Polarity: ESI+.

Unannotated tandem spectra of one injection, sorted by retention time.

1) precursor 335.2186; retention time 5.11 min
91.036  28, 129.064  27, 152.150  54, 160.041  42, 161.136  27, 165.119  27, 179.096  53, 191.157  28, 201.165  26, 207.112  28, 220.164  28, 243.064  32, 245.160  31, 251.056  33, 261.094  28, 273.018  35, 277.103  37, 279.162  27, 288.216  27, 333.153  28, 333.202  78, 335.216  1000

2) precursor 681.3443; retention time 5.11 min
155.070  67, 165.091  69, 183.106  62, 184.070  119, 187.109  73, 217.119  63, 227.129  109, 241.116  61, 291.123  67, 337.238  129, 367.211  120, 437.216  55, 475.313  61, 491.298  61, 493.239  133, 666.416  67, 678.326  61, 678.422  82, 679.175  65, 679.326  154, 679.424  90, 681.345  1000

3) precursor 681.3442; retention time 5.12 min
107.081  85, 121.102  101, 184.071  271, 186.045  66, 211.098  122, 267.118  94, 267.151  73, 274.184  75, 283.142  73, 335.219  80, 337.219  104, 367.217  97, 367.244  101, 377.188  59, 393.241  66, 493.242  134, 494.282  75, 678.412  70, 679.279  70, 679.336  291, 679.473  113, 681.344  1000

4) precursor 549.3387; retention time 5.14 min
167.072  59, 183.105  76, 189.108  89, 245.136  96, 353.287  67, 401.249  60, 413.212  65, 463.228  65, 513.292  60, 513.344  143, 529.335  76, 530.325  100, 531.263  74, 531.313  93, 533.299  72, 546.293  71, 546.358  91, 546.406  71, 547.286  255, 547.332  277, 547.358  389, 549.339  1000

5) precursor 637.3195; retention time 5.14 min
98.102  91, 123.041  140, 126.056  101, 141.088  117, 171.099  98, 193.121  205, 205.120  124, 207.162  91, 227.124  137, 228.130  114, 231.072  98, 237.133  101, 323.165  114, 436.200  117, 566.366  109, 603.380  111, 617.381  132, 634.334  127, 634.396  168, 635.306  130, 635.364  396, 637.319  1000

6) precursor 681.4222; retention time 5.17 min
125.100  110, 173.090  113, 184.069  196, 191.102  101, 222.161  101, 227.132  202, 281.207  101, 283.116  101, 331.191  104, 367.209  183, 369.200  104, 389.220  113, 415.240  107, 424.299  104, 435.298  125, 444.183  107, 564.316  110, 678.317  113, 678.403  223, 678.497  135, 679.369  413, 681.418  1000

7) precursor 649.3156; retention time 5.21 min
111.077  61, 161.092  64, 217.122  84, 335.220  225, 336.226  71, 337.110  98, 337.234  126, 357.151  99, 418.263  61, 423.207  92, 423.245  62, 427.323  70, 445.230  61, 451.265  75, 459.265  89, 571.359  74, 615.363  62, 629.406  115, 646.389  81, 647.336  289, 647.431  149, 649.322  1000

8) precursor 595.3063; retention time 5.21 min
81.065  75, 139.109  90, 155.090  64, 165.092  110, 201.122  80, 223.143  75, 227.127  65, 229.157  77, 267.120  61, 287.194  67, 405.257  61, 407.210  98, 412.329  115, 437.202  62, 538.282  64, 592.303  79, 592.363  116, 592.392  83, 592.860  62, 593.317  242, 593.353  121, 595.312  1000

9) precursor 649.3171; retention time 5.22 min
159.121  42, 213.125  42, 227.132  62, 237.157  40, 245.138  42, 293.182  40, 333.204  56, 335.220  105, 337.230  71, 381.242  59, 409.213  56, 423.178  49, 457.335  66, 461.204  53, 475.233  47, 493.242  47, 629.392  81, 633.353  56, 646.431  69, 647.335  73, 647.395  161, 649.322  1000

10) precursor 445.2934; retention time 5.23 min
83.084  67, 99.079  71, 115.073  88, 160.115  79, 201.149  100, 213.089  71, 217.072  71, 222.150  90, 226.113  67, 245.137  107, 245.188  71, 291.182  98, 383.271  79, 409.271  83, 427.271  93, 428.316  81, 428.363  79, 439.239  93, 443.278  112, 443.322  209, 443.743  88, 445.292  1000

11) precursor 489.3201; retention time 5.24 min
119.089  41, 121.063  54, 131.082  54, 134.086  44, 147.082  45, 181.038  42, 193.161  41, 222.141  48, 223.153  52, 257.153  47, 397.229  62, 426.149  42, 440.282  50, 451.303  68, 471.345  55, 472.310  45, 473.346  51, 479.221  62, 486.281  64, 487.227  91, 487.299  64, 489.319  1000

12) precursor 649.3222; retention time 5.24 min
89.057  59, 109.103  58, 125.097  127, 186.995  61, 189.091  84, 203.154  66, 213.114  92, 238.170  81, 245.142  59, 335.169  59, 335.227  94, 459.243  69, 471.237  61, 611.413  61, 629.372  86, 637.370  68, 646.443  97, 647.302  97, 647.349  68, 647.418  163, 647.459  97, 649.316  1000

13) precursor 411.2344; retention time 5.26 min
96.085  68, 111.086  85, 137.130  152, 145.090  70, 147.117  99, 153.099  80, 157.098  92, 178.123  65, 184.074  92, 194.086  75, 211.094  130, 253.196  68, 259.239  72, 267.172  92, 342.154  68, 357.258  75, 367.186  157, 391.239  70, 395.274  111, 409.298  118, 409.343  179, 411.237  1000

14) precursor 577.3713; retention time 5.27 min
79.058  38, 153.058  47, 162.096  41, 166.084  34, 179.144  37, 203.103  44, 227.136  35, 243.084  44, 267.124  53, 335.218  62, 367.159  41, 371.253  37, 376.259  42, 423.219  36, 469.263  39, 503.290  38, 504.307  36, 541.320  41, 557.339  88, 574.378  59, 575.316  99, 577.371  1000

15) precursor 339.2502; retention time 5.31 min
120.081  78, 130.117  55, 133.096  48, 147.114  43, 163.114  68, 181.036  48, 184.069  55, 211.095  46, 222.152  44, 237.163  43, 277.210  44, 294.235  48, 305.250  55, 307.179  57, 310.175  61, 321.185  70, 321.233  57, 322.142  61, 333.148  46, 337.173  85, 337.235  233, 339.251  1000

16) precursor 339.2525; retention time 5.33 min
98.064  37, 123.072  40, 147.115  68, 152.062  51, 175.146  40, 227.148  55, 240.107  51, 247.097  39, 262.220  42, 271.129  39, 273.158  45, 294.126  45, 302.221  40, 307.670  49, 319.207  39, 321.180  86, 321.206  82, 322.237  109, 331.141  57, 337.168  65, 337.236  337, 339.250  1000

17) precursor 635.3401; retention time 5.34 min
123.083  105, 124.077  111, 168.071  97, 209.116  105, 224.094  105, 249.105  187, 261.132  147, 317.212  132, 319.199  118, 319.224  147, 337.234  126, 403.215  124, 427.237  176, 447.236  208, 455.266  100, 475.229  103, 529.322  103, 597.320  121, 619.357  108, 632.400  255, 633.353  263, 635.344  1000

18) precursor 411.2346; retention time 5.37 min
133.064  85, 135.119  48, 145.102  50, 160.111  51, 162.058  55, 177.125  67, 207.143  59, 211.174  53, 215.141  48, 217.101  48, 226.085  59, 234.069  48, 265.225  53, 271.142  50, 363.257  80, 367.181  138, 368.190  78, 369.146  106, 387.148  73, 405.161  145, 409.267  64, 411.238  1000

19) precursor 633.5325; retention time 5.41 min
99.045  179, 171.110  240, 227.125  377, 245.245  211, 253.252  315, 254.145  149, 263.233  230, 279.234  185, 281.247  653, 282.248  370, 299.257  1000, 300.262  234, 317.202  192, 317.267  351, 337.232  162, 415.231  198, 425.254  162, 444.278  208, 595.333  166, 617.352  162, 630.328  169, 631.398  270

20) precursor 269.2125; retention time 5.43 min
81.071  60, 83.049  93, 83.090  78, 86.098  75, 99.043  96, 99.079  66, 107.087  54, 109.064  75, 135.116  66, 161.128  96, 167.099  159, 169.101  87, 169.154  57, 171.077  66, 179.146  57, 215.140  60, 229.069  63, 235.207  99, 237.108  63, 240.210  69, 253.107  60, 269.208  1000

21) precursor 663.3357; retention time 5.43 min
142.075  82, 184.070  97, 227.126  113, 229.153  124, 257.134  86, 261.183  95, 330.206  80, 339.240  99, 377.185  80, 382.222  107, 422.250  80, 437.214  99, 475.227  118, 505.363  88, 583.344  128, 626.416  92, 643.418  132, 660.425  128, 661.348  231, 661.392  206, 661.462  105, 663.335  1000

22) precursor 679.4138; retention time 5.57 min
81.071  122, 107.087  84, 147.113  79, 189.078  74, 223.132  97, 225.110  83, 227.116  117, 293.181  100, 329.198  103, 335.217  84, 349.173  114, 371.151  95, 488.347  76, 491.315  138, 492.315  79, 647.420  83, 655.393  78, 665.388  76, 676.414  179, 676.456  91, 677.354  338, 679.417  1000

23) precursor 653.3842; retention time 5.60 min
135.076  110, 136.078  113, 155.144  197, 171.019  139, 227.138  171, 227.165  177, 313.268  107, 327.082  501, 327.196  600, 329.205  278, 331.281  122, 345.211  1000, 346.207  209, 368.228  113, 377.291  130, 389.200  107, 447.283  142, 449.267  151, 650.352  128, 651.366  229, 651.414  249, 653.381  348

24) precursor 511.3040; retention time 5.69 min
108.095  66, 109.100  68, 123.082  109, 125.059  104, 139.038  70, 144.078  64, 151.116  66, 155.085  70, 172.111  70, 175.149  72, 193.119  66, 196.135  68, 227.127  111, 293.268  62, 337.197  62, 435.306  64, 437.305  60, 460.732  57, 464.342  64, 508.789  60, 509.297  287, 511.301  1000

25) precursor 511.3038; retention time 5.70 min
107.087  55, 133.077  49, 136.054  48, 138.036  46, 181.101  56, 188.101  59, 191.143  49, 239.114  42, 265.163  50, 301.223  57, 363.209  46, 389.309  46, 454.261  50, 491.303  52, 493.322  74, 508.294  44, 508.823  68, 509.243  57, 509.296  99, 509.390  48, 509.802  71, 511.306  1000

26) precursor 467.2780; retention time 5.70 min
81.067  70, 95.046  83, 97.102  86, 109.105  88, 119.086  141, 199.122  81, 231.176  70, 263.183  92, 309.257  77, 352.689  79, 363.192  105, 364.186  99, 380.199  79, 381.204  167, 419.184  171, 428.289  75, 429.281  77, 431.305  86, 447.270  90, 465.279  160, 465.756  75, 467.273  1000

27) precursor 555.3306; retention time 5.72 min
134.061  80, 137.100  131, 159.111  103, 170.119  80, 171.068  87, 187.105  113, 209.154  129, 213.115  80, 227.120  87, 293.167  80, 379.210  141, 384.185  85, 441.292  90, 453.358  82, 521.290  98, 535.337  90, 539.331  98, 552.290  93, 553.304  489, 553.445  90, 553.469  100, 555.329  1000

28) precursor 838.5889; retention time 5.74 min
89.057  215, 133.061  112, 133.082  249, 135.076  110, 145.106  93, 151.117  100, 173.095  132, 293.217  93, 305.214  137, 345.279  108, 355.314  90, 389.298  93, 455.239  103, 593.360  110, 651.537  139, 822.566  139, 834.466  105, 835.446  154, 835.492  125, 836.430  120, 836.529  132, 838.593  1000

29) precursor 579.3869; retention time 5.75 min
85.100  12, 109.097  10, 133.095  11, 149.098  14, 159.079  13, 163.149  9, 174.122  10, 177.090  12, 188.105  9, 211.119  14, 275.121  9, 293.213  10, 295.222  10, 316.995  13, 544.370  13, 559.433  9, 576.351  11, 576.416  10, 577.283  10, 577.331  30, 577.375  39, 579.387  1000

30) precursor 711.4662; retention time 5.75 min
86.099  19, 125.022  32, 134.101  20, 139.118  17, 153.088  18, 173.094  20, 199.141  32, 295.227  22, 357.209  27, 401.255  27, 449.295  19, 623.866  17, 640.368  18, 691.382  25, 691.436  18, 691.505  20, 707.507  42, 708.381  21, 708.535  32, 709.403  85, 709.444  70, 711.465  1000

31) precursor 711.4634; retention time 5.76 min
121.100  45, 151.113  28, 167.107  31, 171.096  25, 177.113  26, 184.071  27, 227.127  35, 235.132  28, 253.114  34, 256.092  27, 371.154  26, 415.211  31, 425.184  26, 507.344  26, 552.990  25, 707.405  28, 707.493  27, 708.441  35, 708.520  32, 709.372  28, 709.431  65, 711.467  1000

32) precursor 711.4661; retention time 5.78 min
131.089  22, 139.074  28, 151.119  24, 175.108  33, 184.072  24, 229.135  21, 231.179  22, 353.297  25, 371.159  39, 383.204  21, 386.178  25, 431.328  26, 497.292  24, 679.440  38, 690.443  24, 695.406  25, 708.362  27, 708.454  44, 708.492  42, 709.343  31, 709.442  110, 711.465  1000

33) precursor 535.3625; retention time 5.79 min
81.070  23, 111.070  22, 133.066  20, 147.117  21, 173.091  20, 177.057  21, 210.124  20, 240.112  21, 260.169  25, 285.187  23, 387.184  21, 454.786  21, 455.201  21, 506.304  22, 514.320  21, 515.386  36, 518.320  26, 521.338  26, 532.311  55, 533.337  61, 533.385  43, 535.358  1000

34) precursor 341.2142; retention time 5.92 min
83.082  77, 91.057  147, 95.083  135, 97.099  65, 109.100  86, 174.138  65, 185.030  68, 199.022  65, 201.126  77, 201.160  86, 231.076  77, 249.224  93, 285.152  68, 305.242  93, 307.259  74, 321.274  156, 323.255  548, 323.295  72, 324.237  77, 324.262  158, 339.299  77, 341.215  1000

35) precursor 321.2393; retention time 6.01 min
95.089  105, 121.082  49, 135.118  54, 169.060  46, 218.068  49, 220.207  54, 231.084  44, 237.146  59, 263.126  44, 273.139  100, 274.253  46, 281.242  57, 285.224  59, 301.127  64, 301.210  54, 303.227  69, 306.201  82, 306.242  59, 311.709  59, 312.191  87, 319.225  219, 321.242  1000

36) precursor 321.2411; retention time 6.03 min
99.079  47, 105.068  31, 111.109  33, 123.114  42, 140.121  33, 186.047  33, 205.190  41, 220.102  31, 237.188  33, 245.072  33, 250.137  31, 256.141  43, 259.146  34, 263.244  76, 269.178  38, 302.213  31, 303.232  100, 304.246  33, 311.236  42, 319.198  43, 319.230  142, 321.239  1000

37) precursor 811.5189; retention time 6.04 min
127.114  93, 133.084  65, 165.091  54, 184.074  59, 190.160  42, 206.115  55, 213.112  95, 231.111  60, 253.151  43, 313.273  110, 314.171  44, 325.199  48, 359.206  42, 375.268  42, 469.352  43, 509.315  57, 595.966  43, 807.461  90, 808.464  115, 809.410  56, 809.475  55, 811.519  1000

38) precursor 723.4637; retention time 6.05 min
89.059  49, 119.084  51, 133.081  47, 173.136  57, 227.126  70, 245.141  53, 337.203  49, 345.156  51, 359.224  57, 377.193  52, 385.178  106, 393.292  49, 399.210  59, 537.318  52, 691.457  48, 705.441  48, 719.384  49, 720.398  55, 721.378  167, 721.451  183, 721.554  63, 723.463  1000

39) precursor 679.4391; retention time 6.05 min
99.043  60, 125.135  56, 133.099  51, 135.079  101, 162.139  53, 166.056  81, 222.130  60, 227.123  60, 323.181  55, 337.202  214, 341.217  75, 361.240  56, 381.223  61, 385.185  55, 401.255  56, 471.345  60, 482.261  55, 485.334  53, 660.391  75, 676.375  81, 677.415  166, 679.440  1000

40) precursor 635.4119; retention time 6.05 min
121.101  43, 133.086  50, 149.131  61, 174.092  38, 175.140  52, 217.131  41, 223.138  61, 271.131  37, 286.155  38, 355.172  39, 449.258  57, 456.362  43, 531.321  56, 542.862  37, 597.370  37, 614.418  47, 617.364  42, 632.378  40, 632.423  66, 633.371  42, 633.880  61, 635.414  1000

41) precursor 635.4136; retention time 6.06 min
89.060  49, 109.102  53, 133.086  51, 135.129  31, 184.071  45, 219.208  32, 339.235  44, 340.195  39, 355.210  41, 437.306  37, 447.230  32, 469.368  32, 472.351  43, 549.238  32, 614.373  51, 619.443  42, 632.383  46, 632.438  37, 633.318  46, 633.368  88, 633.444  69, 635.408  1000

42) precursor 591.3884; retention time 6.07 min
89.058  27, 122.067  27, 155.066  27, 168.106  26, 192.154  26, 246.190  35, 248.164  26, 281.193  34, 286.128  29, 289.219  26, 293.208  49, 304.075  31, 319.231  46, 320.230  27, 321.243  38, 383.267  34, 575.362  70, 579.848  32, 587.886  42, 588.349  49, 589.334  63, 591.387  1000

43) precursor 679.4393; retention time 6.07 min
109.100  70, 123.082  89, 131.084  62, 159.079  83, 177.127  74, 207.139  68, 279.138  60, 323.202  52, 337.191  57, 338.199  61, 353.201  54, 385.183  91, 465.222  91, 477.347  57, 535.306  58, 659.404  54, 660.435  70, 676.486  54, 677.393  134, 677.419  167, 677.477  123, 679.434  1000

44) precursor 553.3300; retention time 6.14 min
89.061  45, 93.068  56, 147.121  39, 168.108  42, 170.101  40, 193.138  42, 201.132  39, 211.096  78, 233.120  43, 291.200  44, 371.241  42, 387.252  60, 393.230  94, 409.218  59, 417.136  44, 485.836  43, 489.200  42, 508.330  38, 539.335  47, 550.335  95, 551.317  168, 553.328  1000

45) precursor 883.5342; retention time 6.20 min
179.113  65, 205.090  59, 211.111  56, 241.163  65, 246.101  80, 275.205  87, 283.158  98, 315.232  65, 371.240  68, 395.324  58, 463.300  61, 543.291  65, 584.358  58, 585.259  65, 585.334  65, 585.386  63, 879.535  63, 880.174  63, 880.518  98, 880.586  110, 881.440  103, 883.543  1000

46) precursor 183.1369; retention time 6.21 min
81.068  36, 96.967  42, 113.056  82, 127.028  61, 141.010  36, 147.082  40, 155.034  38, 155.064  51, 159.967  40, 170.954  38, 183.137  1000

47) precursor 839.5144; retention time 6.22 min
89.056  51, 133.096  69, 319.224  88, 355.213  55, 397.226  58, 403.316  55, 425.344  50, 473.302  55, 493.352  49, 651.543  63, 819.523  69, 825.438  59, 835.399  51, 835.480  72, 835.565  77, 836.390  63, 836.458  59, 836.527  57, 836.582  69, 837.412  50, 837.528  108, 839.513  1000

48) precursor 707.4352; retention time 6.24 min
175.095  80, 184.072  37, 227.122  40, 245.139  34, 297.228  35, 312.180  39, 327.160  41, 409.267  63, 409.301  37, 409.337  59, 411.259  36, 415.287  37, 473.341  35, 668.449  35, 679.430  55, 687.378  38, 704.374  39, 704.473  65, 705.385  53, 705.440  113, 705.490  115, 707.431  1000

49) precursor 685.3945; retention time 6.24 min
111.085  64, 143.106  124, 157.058  79, 167.065  88, 201.124  67, 227.148  124, 349.214  64, 387.285  75, 388.287  67, 389.203  73, 390.304  66, 391.287  73, 393.299  141, 465.287  84, 495.316  88, 647.427  64, 668.448  84, 670.423  73, 682.398  236, 682.437  330, 683.434  423, 685.395  1000

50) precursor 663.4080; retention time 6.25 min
125.095  38, 152.067  31, 184.073  54, 247.139  36, 281.184  31, 319.227  92, 319.260  38, 320.225  33, 363.245  31, 364.247  39, 365.228  51, 367.250  36, 415.324  40, 469.309  46, 479.275  34, 635.391  38, 644.372  45, 660.397  78, 660.455  46, 661.320  38, 661.424  155, 663.406  1000

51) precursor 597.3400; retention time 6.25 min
111.074  29, 121.098  61, 133.087  50, 178.122  28, 183.122  35, 185.084  27, 219.139  32, 223.109  26, 228.118  26, 260.190  29, 279.201  34, 279.233  45, 282.286  26, 297.243  26, 329.199  26, 367.186  27, 497.309  29, 580.393  43, 594.349  55, 594.389  53, 595.381  178, 597.339  1000

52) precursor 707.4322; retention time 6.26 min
90.065  37, 133.065  41, 133.083  60, 189.113  39, 199.109  57, 223.132  47, 227.161  34, 252.189  37, 284.271  44, 339.182  35, 355.212  37, 407.307  34, 409.245  45, 415.240  47, 457.404  35, 469.333  40, 507.268  35, 671.400  40, 704.441  49, 705.418  161, 705.483  82, 707.431  1000

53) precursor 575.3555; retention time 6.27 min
105.065  16, 133.059  17, 133.087  22, 145.030  17, 147.082  16, 159.851  17, 247.138  18, 248.174  17, 319.218  24, 321.104  21, 347.168  20, 355.205  17, 384.204  22, 399.282  22, 419.734  20, 487.299  17, 531.322  17, 555.377  18, 555.905  17, 572.359  21, 573.353  66, 575.354  1000

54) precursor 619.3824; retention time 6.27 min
212.915  105, 243.939  96, 245.936  164, 246.921  108, 247.932  107, 248.916  101, 267.939  90, 269.936  118, 287.944  104, 319.225  409, 320.227  333, 329.956  107, 331.953  175, 351.960  135, 393.973  190, 413.977  174, 455.984  123, 475.992  280, 477.992  264, 540.005  652, 558.016  300, 619.381  1000

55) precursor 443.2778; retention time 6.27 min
109.100  73, 119.081  48, 131.089  48, 133.114  51, 145.100  57, 151.113  62, 161.129  48, 167.140  53, 188.081  44, 205.192  54, 242.206  51, 247.132  54, 285.183  69, 371.183  45, 399.255  49, 425.261  69, 425.348  75, 427.319  66, 427.348  54, 441.295  72, 441.329  93, 443.276  1000

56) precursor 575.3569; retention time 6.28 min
135.084  19, 143.106  22, 147.116  18, 177.110  18, 193.122  17, 279.246  19, 289.160  20, 296.141  17, 347.172  20, 351.234  28, 395.271  18, 430.241  17, 433.223  25, 469.288  18, 487.316  20, 493.295  19, 558.346  21, 558.826  20, 572.404  20, 573.331  44, 573.372  21, 575.355  1000

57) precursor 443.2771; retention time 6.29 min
83.082  31, 111.110  36, 133.095  76, 134.103  39, 159.117  29, 190.156  29, 207.189  31, 211.158  34, 241.159  31, 277.090  39, 286.187  40, 315.261  37, 367.291  31, 395.216  91, 405.342  39, 413.155  36, 423.358  57, 425.269  46, 425.341  57, 427.305  75, 427.357  73, 443.278  1000

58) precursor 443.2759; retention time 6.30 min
107.085  63, 109.100  39, 133.099  40, 150.100  41, 159.120  59, 160.127  44, 161.140  41, 175.079  62, 177.164  34, 203.174  33, 215.138  41, 255.138  31, 287.200  32, 291.181  32, 391.284  36, 407.295  38, 409.357  54, 424.347  48, 425.322  57, 441.334  36, 441.370  38, 443.274  1000

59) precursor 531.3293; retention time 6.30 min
81.076  15, 89.060  30, 96.092  18, 107.048  20, 131.052  15, 151.079  21, 157.083  15, 187.111  14, 188.153  20, 201.162  16, 221.191  15, 238.142  18, 239.156  16, 245.137  18, 254.133  22, 278.092  18, 437.252  16, 511.371  31, 514.335  16, 529.304  21, 529.355  66, 531.326  1000

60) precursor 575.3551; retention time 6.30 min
83.085  16, 89.059  20, 133.088  45, 161.134  17, 177.110  22, 188.099  17, 189.120  19, 203.143  22, 227.131  18, 277.138  18, 281.138  23, 298.177  35, 397.300  18, 541.352  17, 555.363  40, 558.366  50, 572.339  23, 572.402  23, 572.447  24, 573.324  23, 573.378  49, 575.355  1000

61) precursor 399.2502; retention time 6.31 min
81.070  38, 99.080  45, 121.063  49, 132.097  44, 133.098  38, 143.087  37, 147.132  62, 159.119  55, 223.081  41, 263.069  44, 263.160  45, 299.235  49, 314.137  50, 359.939  40, 366.736  53, 379.309  45, 379.340  45, 381.239  40, 381.271  46, 381.321  41, 397.278  53, 399.250  1000

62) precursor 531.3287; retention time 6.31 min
83.084  25, 89.059  21, 121.103  18, 131.083  23, 133.084  48, 147.079  16, 149.135  20, 189.167  17, 267.197  20, 281.236  18, 297.229  17, 347.153  17, 391.291  17, 509.308  18, 511.353  35, 513.311  28, 514.335  21, 522.819  19, 528.354  17, 529.302  36, 529.344  30, 531.329  1000

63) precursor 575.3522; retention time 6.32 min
89.060  20, 131.082  18, 133.088  56, 171.102  21, 177.111  41, 188.105  19, 203.123  19, 241.147  19, 381.239  18, 381.274  17, 411.232  18, 430.172  17, 536.846  19, 547.375  18, 555.354  24, 558.371  26, 558.855  20, 569.310  19, 573.297  21, 573.348  40, 573.393  45, 575.356  1000
